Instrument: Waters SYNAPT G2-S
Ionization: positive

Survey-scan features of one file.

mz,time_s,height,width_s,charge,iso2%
301.141,391,1.6e3,32,-,-
395.205,391,1.5e3,42,-,-
189.128,391,1.3e3,41,-,-
335.222,391,1.2e3,49,-,-
143.086,391,1.1e3,57,-,-
307.152,391,1.1e3,62,-,-
165.070,391,1.1e3,45,-,-
277.178,391,1.0e3,45,-,-
128.063,391,9.8e2,66,-,-
367.174,391,9.2e2,37,-,-
173.096,391,8.7e2,37,-,-
152.063,391,7.7e2,41,-,-
259.168,391,7.5e2,29,-,-
163.076,395,1.9e3,32,-,-
461.178,395,1.7e3,20,-,-
263.163,395,1.6e3,37,-,-
247.169,395,1.6e3,66,-,-
323.183,395,1.5e3,61,-,-
137.060,395,1.4e3,54,-,-
511.251,395,1.2e3,45,-,-
337.163,395,1.2e3,57,-,-
277.216,395,1.2e3,42,-,-
261.147,395,1.1e3,74,-,-
319.152,395,1.1e3,57,-,-
320.185,395,1.1e3,29,-,-
289.105,395,1.1e3,29,-,-
381.190,395,1.0e3,49,-,-
273.185,395,6.4e2,61,-,-
433.182,399,1.2e3,25,-,-
315.194,399,1.0e3,29,-,-
553.262,399,9.1e2,53,-,-
349.162,399,5.8e2,24,-,-
307.190,403,2.0e3,41,-,-
193.123,403,1.9e3,25,-,-
384.274,403,1.9e3,54,-,-
595.347,403,1.5e3,24,-,-
373.198,403,1.2e3,42,-,-
475.190,403,1.2e3,32,-,-
275.201,403,1.1e3,71,-,-
551.245,403,1.1e3,24,-,-
